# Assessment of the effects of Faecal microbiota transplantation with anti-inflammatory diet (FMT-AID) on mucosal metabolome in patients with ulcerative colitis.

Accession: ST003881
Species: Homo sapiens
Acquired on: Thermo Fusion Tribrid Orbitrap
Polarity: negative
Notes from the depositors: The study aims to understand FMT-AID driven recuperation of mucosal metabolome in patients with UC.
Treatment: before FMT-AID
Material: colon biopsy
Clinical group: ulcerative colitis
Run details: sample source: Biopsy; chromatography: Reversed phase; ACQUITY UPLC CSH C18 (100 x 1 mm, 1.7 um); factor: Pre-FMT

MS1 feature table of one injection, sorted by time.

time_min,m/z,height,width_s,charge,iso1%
2.03,261.9419,1.9e4,28,-,-
2.03,331.0914,1.5e4,18,-,-
2.03,98.0246,1.4e4,386,-,-
2.03,364.0266,1.2e4,18,-,-
2.03,443.0135,1.2e4,50,-,-
2.03,202.0722,1.1e4,48,-,-
2.03,309.9553,1.0e4,14,-,-
2.03,268.9632,9.6e3,27,-,-
2.03,228.9679,7.7e3,11,-,-
2.03,360.0992,6.9e3,7,-,-
2.06,244.0464,1.1e5,21,1,10
2.06,145.0142,3.6e4,48,-,-
2.06,325.9808,3.2e4,27,-,-
2.06,155.0097,2.3e4,41,-,-
2.06,245.9469,1.9e4,39,-,-
2.06,287.9416,1.7e4,30,-,-
2.06,234.0599,1.6e4,14,-,-
2.06,199.9414,1.5e4,34,-,-
2.06,126.0195,1.3e4,482,-,-
2.06,268.0441,1.3e4,21,-,-
2.06,404.1313,1.2e4,11,-,-
2.06,322.9401,1.1e4,23,-,-
2.06,443.1075,9.5e3,18,-,-
2.06,399.0790,8.9e3,27,-,-
2.06,171.1026,6.9e3,27,-,-
2.09,267.0253,1.9e4,18,-,-
2.09,128.0403,1.4e4,25,-,-
2.09,88.0120,9.7e3,179,-,-
2.11,242.0073,8.6e4,16,-,-
2.11,259.0073,4.4e4,37,-,-
2.11,425.0054,2.2e4,41,-,-
2.11,98.9489,1.1e4,53,-,-
2.11,142.9248,9.4e3,18,-,-
2.11,393.0619,9.2e3,27,-,-
2.11,334.0159,8.7e3,12,-,-
2.11,340.9454,7.2e3,12,-,-
2.14,266.0284,3.7e4,21,-,-
2.14,204.9424,3.3e4,37,-,-
2.14,237.9946,2.5e4,14,-,-
2.14,274.9725,2.4e4,48,-,-
2.14,185.0068,2.0e4,16,-,-
2.14,280.9893,2.0e4,32,-,-
2.14,357.9243,1.9e4,21,-,-
2.14,216.0337,1.4e4,11,-,-
2.14,189.0213,1.1e4,114,-,-
2.14,176.0022,9.4e3,21,-,-
2.14,186.9037,8.6e3,18,-,-
2.14,309.1094,7.9e3,16,-,-
2.17,244.9617,3.4e4,27,-,-
2.17,231.0148,2.1e4,18,-,-
2.17,296.9994,1.6e4,80,-,-
2.17,234.9531,1.1e4,16,-,-
2.17,115.0172,9.0e3,9,-,-
2.17,234.9627,8.7e3,14,-,-
2.17,329.0129,8.2e3,7,-,-
2.17,114.0559,7.4e3,14,-,-
2.20,182.9911,1.2e5,27,1,7
2.20,73.0293,4.3e4,20,-,-
2.20,91.0131,3.7e4,14,-,-
2.20,161.0091,2.9e4,23,-,-
2.20,212.9807,1.7e4,25,-,-
2.20,151.0049,1.3e4,21,-,-
2.20,305.9318,1.2e4,27,-,-
2.20,199.9813,1.1e4,27,-,-
2.20,206.9888,8.9e3,9,-,-
2.20,200.9717,8.8e3,12,-,-
2.20,252.9968,8.2e3,11,-,-
2.23,247.0937,7.3e4,21,-,-
2.23,361.0891,3.5e4,27,-,-
2.23,250.9787,1.9e4,28,-,-
2.23,151.0399,1.6e4,59,-,-
2.23,269.0529,1.1e4,12,-,-
2.23,158.0142,8.1e3,46,-,-
2.26,71.0137,9.6e4,27,-,-
2.26,204.0336,3.7e4,28,-,-
2.26,289.0193,3.4e4,12,-,-
2.26,108.0202,3.0e4,16,-,-
2.26,236.0039,2.6e4,20,-,-
2.26,287.0012,2.2e4,18,-,-
2.26,270.9852,1.7e4,12,-,-
2.26,290.9449,1.5e4,43,-,-
2.26,151.0311,1.4e4,14,-,-
2.26,365.0353,1.1e4,14,-,-
2.26,331.9978,1.0e4,23,-,-
2.26,277.9369,8.9e3,16,-,-
2.26,172.9623,8.6e3,25,-,-
2.29,152.0231,8.0e4,14,-,-
2.29,302.0508,6.3e4,25,-,-
2.29,250.9515,5.7e4,18,-,-
2.29,303.0597,5.2e4,11,-,-
2.29,280.9843,4.6e4,14,-,-
2.29,249.0032,4.4e4,18,-,-
2.29,90.9941,3.6e4,21,-,-
2.29,325.0415,3.1e4,11,-,-
2.29,267.0373,2.3e4,16,-,-
2.29,270.9757,2.2e4,14,-,-
2.29,257.0893,1.1e4,9,-,-
2.29,248.9937,1.1e4,18,-,-
2.29,348.9716,1.1e4,9,-,-
2.29,98.9642,8.1e3,106,-,-
2.32,395.0959,9.6e4,21,1,18
2.32,150.0182,1.0e4,11,-,-
2.32,114.9902,9.4e3,12,-,-
2.32,126.0559,8.5e3,23,-,-
2.35,151.0470,1.7e4,12,-,-
2.35,312.0951,1.7e4,39,-,-
2.35,89.0152,1.3e4,36,-,-
2.35,144.0301,1.1e4,66,-,-
2.35,303.0948,9.6e3,12,-,-
2.35,275.0887,9.0e3,14,-,-
2.38,360.0768,2.0e4,36,-,-
2.38,497.1020,9.2e3,21,-,-
2.41,146.9658,5.8e4,18,-,-
2.41,312.9492,1.2e4,25,-,-
2.41,118.9985,1.1e4,119,-,-
2.41,175.0419,9.2e3,27,-,-
2.41,330.0611,7.9e3,25,-,-
2.41,148.0437,7.1e3,16,-,-
2.44,383.1226,7.8e4,11,1,20
2.44,360.1527,5.4e4,21,1,12
2.44,310.0248,5.0e4,14,-,-
2.44,273.0731,4.2e4,20,-,-
2.44,456.0839,2.4e4,14,-,-
2.44,289.0573,1.9e4,25,-,-
2.44,418.0957,1.8e4,41,-,-
2.44,227.0675,1.7e4,14,-,-
2.44,243.0537,1.3e4,20,-,-
2.44,175.0247,1.2e4,14,-,-
2.44,384.0289,1.2e4,12,-,-
2.44,300.9858,1.0e4,16,-,-
2.44,196.8852,8.3e3,99,-,-
2.44,325.9971,7.9e3,7,-,-
2.47,171.0274,1.1e5,18,-,-
2.47,316.0416,6.5e4,12,1,14
2.47,166.0145,5.1e4,131,-,-
2.47,247.9626,4.4e4,23,-,-
2.47,232.9981,4.3e4,21,1,17
2.47,191.9462,2.5e4,51,-,-
2.47,424.1364,2.5e4,14,-,-
2.47,378.0121,2.3e4,12,-,-
2.47,197.0316,2.0e4,39,-,-
2.47,324.9886,1.9e4,12,-,-
2.47,300.0256,1.8e4,14,-,-
2.47,370.9965,1.7e4,23,-,-
2.47,333.0518,1.5e4,18,-,-
2.47,196.0615,1.2e4,34,-,-
2.47,238.0253,1.2e4,11,-,-
2.47,185.9626,1.2e4,30,-,-
2.47,239.0151,1.1e4,16,-,-
2.47,202.9652,1.1e4,16,-,-
2.47,297.9452,9.1e3,11,-,-
2.47,231.0987,8.9e3,16,-,-
2.47,478.0659,8.3e3,7,-,-
2.47,270.0362,7.0e3,11,-,-
2.47,123.0280,6.7e3,16,-,-
2.50,327.9979,1.1e4,36,-,-
2.50,523.0534,1.0e4,7,-,-
2.53,88.0402,9.3e4,20,-,-
2.53,88.9879,7.6e4,106,-,-
2.53,198.0384,6.6e4,20,-,-
2.53,347.1098,4.5e4,18,1,17
2.53,260.0089,2.0e4,16,-,-
2.53,177.0211,8.3e3,44,-,-
2.53,215.0286,7.6e3,7,-,-
2.53,114.0559,6.9e3,11,-,-
2.56,331.0785,2.4e4,21,-,-
2.56,455.9723,1.8e4,18,-,-
2.56,243.0208,1.5e4,21,-,-
2.56,307.0553,1.4e4,23,-,-
2.56,576.1055,1.1e4,21,-,-
2.56,327.0239,9.7e3,12,-,-
2.56,352.1138,7.9e3,23,-,-
2.56,259.0574,7.3e3,11,-,-
2.59,333.0941,1.1e5,18,1,15
2.59,319.0784,1.0e5,18,1,13
2.59,341.0393,9.9e4,23,-,-
2.59,357.0553,9.0e4,18,1,11
2.59,387.9849,7.6e4,21,-,-
2.59,379.0373,7.4e4,16,1,12
2.59,554.1236,6.9e4,27,1,20
2.59,290.0648,2.9e4,21,-,-
2.59,244.0596,2.9e4,16,-,-
2.59,200.0565,2.7e4,21,-,-
2.59,361.9981,1.6e4,18,-,-
2.59,373.0203,1.5e4,20,-,-
2.59,437.9673,1.2e4,14,-,-
2.59,299.1349,1.0e4,7,-,-
2.59,72.2667,9.4e3,12,-,-
2.59,349.0889,8.9e3,18,-,-
2.59,166.9985,8.2e3,41,-,-
2.59,303.0429,8.1e3,11,-,-
2.59,301.0210,7.3e3,7,-,-
2.59,419.0258,6.9e3,7,-,-
2.62,275.0102,6.8e4,39,-,-
2.62,130.0872,6.6e4,69,-,-
2.62,473.0741,4.8e4,16,-,-
2.62,304.0413,3.4e4,25,-,-
2.62,110.0246,2.9e4,30,-,-
2.62,406.1046,2.8e4,27,-,-
2.62,276.0176,2.7e4,30,-,-
2.62,269.0590,2.0e4,18,-,-
2.62,140.0352,1.9e4,90,-,-
2.62,342.9875,1.7e4,23,-,-
2.62,333.0578,1.4e4,20,-,-
2.62,260.0453,1.4e4,25,-,-
2.62,333.0320,1.1e4,21,-,-
2.62,541.0615,1.1e4,9,-,-
2.62,280.0138,9.9e3,30,-,-
2.62,318.9996,8.6e3,23,-,-
2.62,327.0328,7.2e3,12,-,-
2.62,377.9561,6.9e3,12,-,-
2.65,321.0154,4.9e4,37,-,-
2.65,164.9570,4.4e4,114,-,-
2.65,511.1433,3.7e4,16,-,-
2.65,278.0182,2.4e4,32,-,-
2.65,389.0029,1.8e4,16,-,-
2.65,360.0991,1.6e4,25,-,-
2.65,363.1074,1.1e4,27,-,-
2.65,231.0200,9.8e3,27,-,-
2.65,123.9463,9.7e3,46,-,-
2.65,324.9925,8.7e3,9,-,-
2.65,526.1543,7.6e3,12,-,-
2.65,547.1198,6.8e3,27,-,-
2.68,284.0257,1.7e4,37,-,-
2.68,326.9720,1.2e4,34,-,-
2.68,342.9973,1.0e4,34,-,-
2.68,234.9774,9.5e3,71,-,-
2.68,237.0882,8.9e3,18,-,-
2.68,106.0225,8.4e3,23,-,-
2.68,168.9811,8.4e3,96,-,-
2.68,180.9125,7.6e3,82,-,-
2.68,438.9853,7.4e3,11,-,-
2.71,289.0794,1.6e4,25,-,-
2.71,456.9902,6.9e3,11,-,-
2.74,72.9929,5.0e4,119,-,-
2.74,91.0130,3.6e4,32,-,-
2.74,196.9853,1.1e4,16,-,-
2.74,150.0262,7.3e3,66,-,-
2.74,110.9756,7.1e3,18,-,-
2.77,173.5392,3.7e4,18,-,-
2.77,105.0171,3.2e4,92,-,-
2.77,336.0599,1.1e4,41,-,-
2.80,198.9364,5.6e4,110,-,-
2.80,157.9008,3.0e4,57,-,-
2.80,283.9028,2.1e4,106,-,-
2.80,451.1208,1.6e4,55,-,-
2.80,241.8921,1.3e4,73,-,-
2.80,232.9446,1.0e4,91,-,-
2.80,142.9137,1.0e4,64,-,-
2.82,186.9037,2.1e4,53,-,-
2.82,88.0039,1.3e4,457,-,-
2.82,208.9322,9.3e3,69,-,-
2.82,182.0458,7.3e3,43,-,-
2.85,90.9940,3.9e4,36,-,-
2.85,174.0230,3.4e4,21,-,-
2.85,242.0106,2.7e4,21,-,-
2.85,142.9961,2.6e4,114,-,-
2.85,237.0915,2.3e4,16,-,-
2.85,178.8804,8.9e3,16,-,-
2.85,422.0876,8.8e3,32,-,-
2.88,267.0647,1.7e4,21,-,-
2.88,229.0831,1.5e4,23,-,-
2.88,281.9502,1.4e4,18,-,-
2.88,130.0331,8.5e3,12,-,-
2.88,427.0072,7.8e3,16,-,-
2.88,102.9332,7.3e3,18,-,-
2.91,90.9947,3.0e4,12,-,-
2.91,104.0207,1.6e4,92,-,-
2.91,226.9276,1.5e4,114,-,-
2.91,291.8652,1.3e4,69,-,-
2.91,136.0331,1.0e4,87,-,-
2.91,235.9445,1.0e4,9,-,-
2.91,206.9677,9.0e3,80,-,-
2.91,158.8930,8.0e3,30,-,-
2.91,246.1096,7.0e3,14,-,-
2.91,196.9410,6.9e3,20,-,-
2.94,303.0836,8.6e4,28,-,-
2.94,190.9284,6.0e4,83,-,-
2.94,91.0129,4.1e4,21,-,-
2.94,124.0402,2.2e4,466,-,-
2.94,285.0731,2.2e4,23,-,-
2.94,239.0151,1.2e4,9,-,-
2.94,219.9313,1.1e4,76,-,-
2.94,185.9626,9.8e3,9,-,-
2.94,442.1041,9.6e3,14,-,-
2.94,248.9189,9.3e3,69,-,-
2.94,383.0847,9.1e3,27,-,-
2.94,116.9422,8.9e3,144,-,-
2.94,155.8740,8.9e3,18,-,-
2.94,101.0050,8.4e3,78,-,-
2.94,316.8875,7.5e3,34,-,-
2.97,171.0274,7.3e4,14,-,-
2.97,232.9981,3.1e4,14,-,-
2.97,371.1210,2.1e4,14,-,-
2.97,129.9362,1.8e4,99,-,-
2.97,133.0505,1.5e4,348,-,-
2.97,196.9852,1.2e4,20,-,-
2.97,412.0426,8.4e3,25,-,-
2.97,73.9704,7.9e3,30,-,-
2.97,327.0330,7.9e3,34,-,-
3.00,267.1208,1.5e4,27,-,-
3.00,325.0655,1.3e4,25,-,-
3.00,189.9315,1.3e4,108,-,-
3.00,258.9162,1.2e4,73,-,-
3.00,415.0044,1.1e4,23,-,-
3.00,143.9327,1.0e4,66,-,-
3.00,387.0325,9.2e3,25,-,-
3.00,156.0301,8.7e3,96,-,-
3.00,352.0513,8.5e3,25,-,-
3.00,400.2567,8.3e3,46,-,-
3.00,300.9857,8.1e3,12,-,-
3.00,533.0066,7.8e3,21,-,-
3.00,167.0210,7.4e3,18,-,-
3.00,187.9419,7.2e3,20,-,-
3.00,380.0156,7.0e3,43,-,-
3.00,299.9191,6.9e3,14,-,-
3.00,228.1242,6.8e3,28,-,-
3.03,309.0222,5.8e4,78,-,-
3.03,350.0720,4.4e4,28,1,14
3.03,98.9557,3.7e4,226,-,-
3.03,326.0567,2.9e4,25,-,-
3.03,557.1365,2.0e4,18,-,-
3.03,267.0669,1.9e4,12,-,-
3.03,461.9787,1.6e4,23,-,-
3.03,304.0869,1.2e4,21,-,-
3.03,366.9988,1.2e4,21,-,-
3.03,406.9914,1.1e4,27,-,-
3.03,188.8876,8.4e3,82,-,-
3.03,171.1026,8.3e3,76,-,-
3.06,411.9961,6.7e4,27,-,-
3.06,397.0316,6.5e4,28,1,13
3.06,535.1546,5.7e4,20,1,23
3.06,268.0711,5.2e4,27,-,-
3.06,216.0337,3.4e4,16,-,-
3.06,365.0505,3.4e4,28,-,-
3.06,328.0901,3.3e4,28,-,-
3.06,146.9385,2.9e4,80,-,-
3.06,465.0190,2.3e4,27,-,-
3.06,325.0323,2.3e4,25,-,-
3.06,387.0230,1.9e4,30,-,-
3.06,343.0897,1.6e4,21,-,-
3.06,159.8938,1.3e4,261,-,-
3.06,550.1656,1.2e4,23,-,-
3.06,318.0612,1.0e4,27,-,-
3.06,75.0094,8.7e3,16,-,-
3.06,625.1240,7.6e3,7,-,-
3.06,240.9031,7.1e3,12,-,-
3.09,403.0486,6.0e4,30,1,14
3.09,365.0411,4.6e4,28,-,-
3.09,91.0129,4.0e4,16,-,-
3.09,267.0652,2.1e4,20,-,-
3.09,385.0095,2.0e4,23,-,-
3.09,267.0827,1.9e4,20,-,-
3.09,479.9837,1.7e4,20,-,-
3.09,313.0792,1.5e4,34,-,-
3.09,267.0280,1.4e4,12,-,-
3.09,267.1234,1.3e4,11,-,-
3.09,357.1054,1.1e4,30,-,-
3.09,418.0595,7.6e3,25,-,-
3.09,232.0286,7.4e3,7,-,-
3.09,196.8947,6.8e3,32,-,-
3.12,303.0498,1.1e5,48,1,11
3.12,330.0693,8.8e4,20,1,12
3.12,190.0721,1.4e4,21,-,-
3.12,305.9318,1.3e4,94,-,-
3.12,286.0253,1.2e4,23,-,-
3.12,267.0847,1.0e4,7,-,-
3.12,184.8897,9.2e3,71,-,-
3.12,199.0976,7.7e3,85,-,-
3.12,96.9612,7.6e3,20,-,-
3.12,501.9655,6.7e3,12,-,-
3.15,90.9935,3.4e4,16,-,-
3.15,471.0360,1.4e4,32,-,-
3.15,489.2316,1.1e4,28,-,-
3.15,197.9402,9.1e3,27,-,-
3.15,320.8865,8.7e3,25,-,-
3.15,112.0039,7.1e3,9,-,-
3.15,258.0056,6.8e3,35,-,-
3.18,257.0781,3.0e4,20,-,-
3.18,204.9667,1.5e4,96,-,-
3.18,655.1092,1.5e4,21,-,-
3.18,190.8884,1.3e4,115,-,-
3.18,172.0615,1.1e4,73,-,-
3.18,361.0908,1.1e4,12,-,-
3.18,237.9078,9.1e3,50,-,-
3.18,187.8888,8.6e3,90,-,-
3.18,203.9364,7.9e3,46,-,-
3.18,536.8230,7.4e3,46,-,-
3.18,137.0355,7.2e3,14,-,-
3.18,139.0399,6.8e3,53,-,-
3.21,633.1271,5.4e4,20,1,22
3.21,186.9295,2.3e4,92,-,-
3.21,112.9991,2.2e4,238,-,-
3.21,352.8538,1.8e4,69,-,-
3.21,372.9015,1.6e4,69,-,-
3.21,208.0180,9.7e3,92,-,-
3.21,116.9146,8.2e3,76,-,-
3.21,212.9976,7.3e3,25,-,-
3.21,67.9049,7.3e3,16,-,-
3.21,310.0257,6.9e3,27,-,-
